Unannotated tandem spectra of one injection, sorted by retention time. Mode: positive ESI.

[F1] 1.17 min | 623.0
```text
289.9/39;
291.9/41;
331.9/76;
351.9/56;
353.9/37;
394.0/168;
414.0/125;
416.0/97;
456.0/126;
458.0/56;
476.0/170;
478.0/326;
479.0/42;
540.0/806;
541.0/95;
558.0/301;
559.0/38;
623.0/1000
```

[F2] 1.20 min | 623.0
```text
331.9/62;
333.9/34;
351.9/77;
353.9/39;
394.0/146;
396.0/36;
414.0/109;
416.0/108;
456.0/152;
476.0/164;
478.0/308;
540.0/817;
541.0/81;
558.0/272;
559.0/40;
623.0/1000
```

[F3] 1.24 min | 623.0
```text
287.9/38;
289.9/46;
331.9/105;
333.9/35;
351.9/75;
353.9/46;
394.0/164;
396.0/40;
414.0/116;
416.0/140;
456.0/162;
458.0/62;
476.0/196;
478.0/332;
479.0/41;
540.0/835;
541.0/94;
558.0/325;
559.0/51;
623.0/1000
```

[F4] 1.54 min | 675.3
```text
70.0/53;
157.1/70;
185.1/166;
217.1/48;
235.1/174;
245.1/177;
314.1/42;
332.1/1000;
333.1/194;
344.1/41;
365.1/51
```

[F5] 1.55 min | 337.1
```text
86.0/41;
98.9/55;
101.9/507;
116.9/62;
119.9/219;
120.0/56;
135.0/47;
137.9/138;
147.0/127;
155.9/126;
179.9/313;
181.9/43;
195.0/48;
197.9/896;
199.0/59;
199.9/49;
200.9/44;
213.0/47;
215.0/50;
216.0/1000;
217.0/57;
218.0/77;
220.0/41;
258.0/61;
293.0/79;
337.1/65
```

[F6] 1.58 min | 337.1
```text
98.9/77;
101.9/536;
116.9/60;
119.9/246;
120.0/73;
137.9/109;
147.0/61;
155.9/88;
164.9/48;
179.0/53;
179.9/470;
195.0/60;
197.9/932;
199.0/42;
199.0/47;
199.9/48;
201.0/41;
216.0/1000;
218.0/61;
258.0/58;
276.0/68;
293.0/53;
337.1/81
```

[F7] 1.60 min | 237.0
```text
98.9/1000;
116.9/684;
132.9/165;
135.0/343;
150.9/210;
153.0/212;
177.0/124;
195.0/249;
213.0/77
```

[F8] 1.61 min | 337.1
```text
98.9/80;
101.9/502;
119.9/207;
137.9/182;
155.9/103;
177.0/66;
179.9/309;
195.0/63;
197.0/41;
197.9/891;
199.9/69;
201.0/48;
213.0/50;
216.0/1000;
218.0/49;
276.0/43;
337.1/58
```

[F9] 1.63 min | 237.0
```text
98.9/1000;
116.9/639;
132.9/120;
135.0/343;
150.9/227;
153.0/201;
168.9/50;
177.0/169;
195.0/282;
213.0/96
```

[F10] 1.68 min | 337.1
```text
98.9/113;
101.9/427;
116.9/65;
119.9/219;
135.0/57;
137.9/149;
155.9/83;
177.0/55;
179.9/364;
195.0/87;
197.9/903;
199.0/77;
199.9/72;
216.0/1000;
218.0/43;
258.0/67;
276.0/44;
293.0/56;
337.1/46
```

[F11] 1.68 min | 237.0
```text
98.9/1000;
116.9/754;
132.9/65;
135.0/358;
142.9/50;
150.9/224;
153.0/222;
168.0/43;
177.0/143;
195.0/250;
213.0/86
```

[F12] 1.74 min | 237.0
```text
98.9/1000;
116.9/713;
132.9/119;
135.0/313;
150.9/152;
153.0/169;
177.0/97;
195.0/137;
213.0/52
```

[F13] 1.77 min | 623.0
```text
269.9/39;
289.9/34;
331.9/88;
351.9/64;
353.9/46;
394.0/152;
414.0/117;
416.0/126;
456.0/129;
458.0/50;
476.0/172;
478.0/301;
540.0/766;
541.0/81;
558.0/259;
623.0/1000
```

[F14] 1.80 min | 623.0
```text
289.9/48;
331.9/103;
351.9/75;
353.9/41;
394.0/167;
396.0/35;
414.0/105;
416.0/107;
456.0/154;
458.0/49;
476.0/165;
478.0/301;
540.0/860;
541.0/83;
558.0/298;
623.0/1000
```

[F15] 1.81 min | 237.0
```text
98.9/1000;
116.9/634;
132.9/142;
135.0/419;
136.0/53;
150.9/190;
153.0/273;
164.0/42;
168.9/53;
177.0/166;
179.0/52;
195.0/204;
213.0/102
```

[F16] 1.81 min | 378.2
```text
72.0/109;
110.0/41;
116.0/167;
119.0/48;
120.0/58;
136.0/1000;
137.0/86;
235.1/204;
279.1/112
```

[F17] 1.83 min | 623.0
```text
287.9/37;
289.9/40;
331.9/89;
351.9/69;
353.9/45;
394.0/179;
414.0/137;
416.0/137;
456.0/162;
458.0/60;
476.0/172;
478.0/325;
540.0/820;
541.0/78;
558.0/299;
623.0/1000
```

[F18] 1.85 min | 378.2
```text
116.0/203;
119.0/48;
120.0/48;
136.0/1000;
137.0/50;
235.1/218;
279.1/51;
293.0/53
```

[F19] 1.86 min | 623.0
```text
126.0/36;
289.9/45;
331.9/90;
351.9/52;
394.0/150;
396.0/38;
414.0/115;
416.0/124;
456.0/159;
476.0/190;
478.0/333;
540.0/759;
541.0/81;
558.0/297;
559.0/36;
623.0/1000
```

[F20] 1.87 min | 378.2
```text
70.0/44;
72.0/67;
116.0/255;
136.0/1000;
137.0/128;
235.1/117;
236.1/52;
279.1/76
```

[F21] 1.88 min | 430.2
```text
86.0/520;
101.0/48;
110.0/90;
116.9/49;
143.0/464;
143.1/135;
147.0/89;
154.9/41;
171.0/556;
172.0/45;
175.1/55;
183.1/43;
189.1/79;
189.1/242;
214.1/42;
217.1/81;
249.0/42;
260.1/376;
284.1/72;
290.9/67;
302.2/1000;
303.2/87;
314.2/49
```

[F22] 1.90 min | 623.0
```text
331.9/61;
351.9/56;
353.9/41;
394.0/143;
414.0/105;
416.0/115;
456.0/137;
476.0/159;
478.0/329;
540.0/757;
541.0/100;
558.0/286;
623.0/1000
```

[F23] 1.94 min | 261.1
```text
70.0/49;
98.0/65;
98.9/1000;
101.9/45;
102.9/45;
107.0/461;
108.0/53;
113.0/70;
116.9/607;
119.0/58;
135.0/362;
136.0/515;
139.0/49;
141.0/57;
147.0/54;
153.0/203;
153.0/60;
154.0/184;
155.0/96;
157.0/201;
159.0/94;
167.9/265;
177.0/120;
183.0/286;
186.0/568;
195.0/55;
201.0/48;
201.0/902
```

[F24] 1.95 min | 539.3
```text
70.0/62;
127.0/1000;
128.0/119;
155.0/874;
156.0/107;
171.0/52;
211.1/42;
215.1/621;
216.1/112;
250.1/72;
268.1/258;
272.1/103;
325.1/218;
337.1/42;
385.2/379;
386.2/103;
482.3/294;
483.3/47;
521.3/55;
539.3/386
```

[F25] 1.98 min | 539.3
```text
70.0/91;
86.0/80;
127.0/984;
128.1/52;
136.0/50;
155.0/1000;
156.1/53;
167.0/59;
171.0/58;
211.1/56;
215.1/525;
216.1/48;
250.1/76;
268.1/138;
272.1/53;
325.1/79;
339.2/73;
339.5/43;
367.2/62;
385.2/310;
386.2/88;
482.3/240;
483.3/94;
521.3/105;
539.3/520
```

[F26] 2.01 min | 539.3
```text
70.0/120;
127.0/1000;
128.0/84;
155.0/668;
171.0/90;
215.1/424;
216.1/58;
228.1/52;
250.1/70;
268.1/302;
272.1/124;
273.1/55;
280.1/47;
285.0/55;
286.1/68;
303.9/45;
325.1/51;
325.1/185;
326.1/44;
336.1/49;
337.1/42;
385.2/238;
386.2/60;
422.2/56;
482.3/334;
521.3/85;
522.3/50;
539.3/428
```

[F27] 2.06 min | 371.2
```text
84.0/41;
84.0/206;
120.0/48;
129.1/1000;
130.1/55;
139.0/67;
172.9/49;
195.0/46;
195.1/67;
222.1/88;
223.1/53;
234.9/45;
240.1/173;
253.0/72;
258.1/91;
270.2/54;
371.2/73
```

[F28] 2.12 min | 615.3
```text
70.0/41;
129.1/94;
150.0/114;
181.1/44;
209.1/72;
222.1/64;
240.1/142;
247.1/1000;
248.1/119;
249.1/55;
286.1/51;
351.2/93;
358.1/42;
369.2/184;
615.3/209
```

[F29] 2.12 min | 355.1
```text
135.0/152;
145.0/103;
163.0/1000;
164.0/115
```

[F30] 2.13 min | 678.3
```text
147.0/69;
163.0/349;
175.1/69;
227.1/99;
235.1/366;
244.1/859;
245.1/211;
280.1/72;
294.6/108;
304.1/1000;
305.1/95;
322.1/614;
323.1/116;
327.1/139;
337.1/223;
344.2/94;
365.1/269;
366.1/74;
377.1/70;
389.2/197;
407.2/400;
408.2/75;
417.2/769;
418.2/197;
435.2/616;
436.2/120;
622.0/107;
678.3/867
```

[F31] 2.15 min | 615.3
```text
70.0/51;
129.1/127;
150.0/104;
181.1/40;
209.1/82;
222.1/62;
240.1/161;
247.1/1000;
248.1/104;
249.1/45;
286.1/52;
351.2/115;
369.2/214;
615.3/253
```

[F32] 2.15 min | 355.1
```text
135.0/134;
145.0/113;
163.0/1000;
164.0/89
```

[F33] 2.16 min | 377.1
```text
116.0/198;
136.0/1000;
137.0/61;
149.0/45;
163.0/49;
215.0/41;
221.1/63;
235.1/111;
293.0/42;
377.1/132
```

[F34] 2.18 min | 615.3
```text
129.1/102;
150.0/87;
163.0/82;
209.1/73;
222.1/89;
240.1/166;
247.1/1000;
248.1/132;
249.1/63;
286.1/60;
351.2/156;
369.2/197;
370.2/54;
376.1/44;
466.2/58;
615.3/270
```

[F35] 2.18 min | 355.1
```text
117.0/41;
135.0/171;
145.0/122;
163.0/1000;
164.0/102
```

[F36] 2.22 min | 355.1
```text
117.0/40;
135.0/136;
145.0/91;
163.0/1000;
164.0/106
```

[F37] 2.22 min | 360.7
```text
70.0/151;
84.0/98;
84.0/121;
86.0/112;
110.0/1000;
111.0/92;
116.0/471;
117.0/72;
129.1/606;
132.1/50;
156.0/72;
163.0/103;
163.0/184;
166.0/93;
176.1/123;
181.0/128;
223.1/94;
226.1/87;
227.0/67;
227.1/52;
234.1/53;
235.1/149;
239.1/66;
251.1/76;
289.1/154;
337.1/178;
355.2/81;
360.7/49
```

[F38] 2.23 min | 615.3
```text
70.0/43;
129.1/202;
150.0/121;
163.0/98;
181.1/54;
209.1/94;
222.1/58;
240.1/141;
241.1/45;
247.1/1000;
248.1/151;
249.1/51;
286.1/65;
351.2/116;
369.2/227;
370.2/45;
429.1/67;
466.2/53;
615.3/365
```

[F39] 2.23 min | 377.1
```text
110.0/126;
116.0/299;
120.0/107;
121.0/41;
129.1/59;
135.0/61;
136.0/1000;
137.0/47;
143.1/50;
149.0/56;
163.0/75;
171.0/56;
235.1/105;
236.1/43;
275.0/41;
293.0/73;
359.1/41;
377.1/85
```

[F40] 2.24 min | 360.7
```text
70.0/184;
84.0/86;
84.0/149;
86.0/80;
88.0/49;
105.0/59;
110.0/1000;
111.0/52;
116.0/455;
129.1/733;
156.0/87;
163.0/103;
166.0/144;
176.1/197;
181.0/83;
209.1/46;
223.1/59;
226.1/103;
227.1/40;
235.1/137;
244.1/58;
251.1/110;
253.1/89;
289.1/126;
289.6/42;
337.1/79;
355.1/74;
360.7/42
```

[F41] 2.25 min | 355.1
```text
117.0/50;
135.0/199;
145.0/112;
163.0/1000;
164.0/106
```

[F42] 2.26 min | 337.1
```text
84.0/46;
98.9/113;
101.9/457;
110.0/65;
116.9/82;
119.9/188;
120.0/111;
129.1/55;
135.0/68;
137.9/81;
155.9/129;
177.0/62;
179.9/521;
181.9/43;
182.9/42;
195.0/55;
197.9/869;
199.0/62;
199.9/73;
200.9/62;
213.0/59;
216.0/1000;
218.0/77;
258.0/92;
275.0/63;
276.0/51;
293.0/65;
337.1/90
```

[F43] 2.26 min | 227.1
```text
60.4/50;
68.0/91;
72.0/121;
84.0/87;
84.0/131;
86.0/523;
86.0/136;
93.0/55;
94.0/50;
114.0/238;
114.0/512;
126.0/52;
128.1/53;
136.1/369;
142.0/56;
143.0/178;
152.0/85;
153.1/141;
154.1/91;
161.0/70;
163.0/79;
170.0/308;
181.1/84;
183.1/86;
199.1/343;
210.1/78;
215.1/55;
227.1/1000
```

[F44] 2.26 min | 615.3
```text
86.0/45;
129.1/111;
150.0/107;
181.1/78;
209.1/50;
222.1/46;
240.1/145;
247.1/1000;
248.1/122;
249.1/57;
286.1/47;
351.2/118;
352.2/41;
358.2/42;
369.2/154;
370.2/55;
466.2/61;
615.3/228
```

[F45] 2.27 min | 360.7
```text
70.0/145;
84.0/107;
84.0/196;
86.0/102;
110.0/1000;
111.0/73;
116.0/669;
129.1/885;
156.0/110;
163.0/73;
166.0/135;
176.1/192;
181.0/90;
199.0/66;
207.1/66;
221.1/62;
223.1/69;
226.1/146;
234.1/80;
235.1/119;
244.1/65;
251.1/112;
253.1/73;
289.1/168;
289.6/54;
337.1/87;
355.1/106;
360.7/67
```

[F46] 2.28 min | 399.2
```text
70.0/118;
84.0/95;
84.0/98;
86.0/180;
110.0/461;
112.0/84;
115.0/177;
116.0/228;
120.0/57;
129.0/131;
129.1/164;
132.1/81;
156.0/68;
175.1/61;
181.1/107;
209.1/250;
210.1/58;
226.1/70;
227.1/79;
235.1/60;
240.1/190;
251.1/88;
268.1/127;
269.1/122;
271.2/135;
286.1/1000;
287.1/161;
399.2/683
```

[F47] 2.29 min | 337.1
```text
98.9/79;
101.9/314;
110.0/56;
119.9/140;
120.0/80;
137.9/161;
155.9/43;
175.1/49;
179.9/436;
195.0/56;
197.9/728;
216.0/1000;
218.0/50;
293.0/57;
337.1/45
```

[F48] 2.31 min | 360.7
```text
70.0/186;
84.0/118;
84.0/107;
86.0/99;
110.0/1000;
116.0/754;
129.1/853;
156.0/131;
163.0/105;
166.0/122;
176.1/200;
181.0/56;
207.1/52;
221.1/53;
223.1/108;
224.1/55;
226.1/176;
234.1/116;
235.1/157;
244.1/56;
251.1/83;
253.1/133;
289.1/53;
289.1/153;
317.1/66;
337.1/162;
355.1/105;
360.7/72
```

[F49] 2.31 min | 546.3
```text
86.0/742;
102.0/69;
141.0/128;
148.0/307;
159.0/556;
163.0/213;
164.0/67;
171.0/83;
185.1/375;
187.0/1000;
188.0/164;
195.1/745;
198.1/90;
213.1/170;
226.1/165;
241.1/69;
244.1/85;
247.1/379;
258.1/170;
259.1/106;
272.1/122;
276.1/103;
300.1/786;
301.1/114;
356.1/105;
373.2/306;
374.2/107;
399.2/141
```

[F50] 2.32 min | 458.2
```text
70.0/298;
84.0/109;
86.0/391;
116.0/86;
127.0/236;
129.1/335;
131.1/167;
155.0/246;
163.0/93;
167.0/95;
169.1/89;
170.9/141;
171.0/166;
183.1/91;
195.1/226;
199.0/103;
203.1/794;
209.1/91;
215.1/1000;
216.1/163;
229.1/169;
240.1/125;
242.1/178;
286.1/173;
344.1/120;
366.1/88;
371.2/105;
373.2/125
```

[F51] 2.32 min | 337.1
```text
84.0/41;
86.0/49;
86.0/54;
98.9/52;
101.9/388;
110.0/100;
116.9/61;
119.9/118;
120.0/125;
137.9/111;
143.0/53;
155.9/67;
161.0/86;
177.0/55;
179.9/388;
195.0/69;
195.1/45;
197.0/107;
197.9/1000;
199.0/41;
199.9/51;
213.0/61;
216.0/835;
217.0/50;
258.0/90;
276.0/54;
293.0/60;
337.1/96
```

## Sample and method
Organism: Bacteroides vulgatus
MS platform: impact HD
Preparation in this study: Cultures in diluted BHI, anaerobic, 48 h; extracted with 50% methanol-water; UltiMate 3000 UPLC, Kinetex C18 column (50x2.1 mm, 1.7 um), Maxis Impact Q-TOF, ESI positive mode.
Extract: 50% methanol-water
Time: 48 h
Treatment: coffee extract
Strain: ATCC 8482
Medium: diluted BHI
Setting: anaerobic
Study: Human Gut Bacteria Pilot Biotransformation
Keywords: Anaerobic bacteria, human gut microbiome
MassIVE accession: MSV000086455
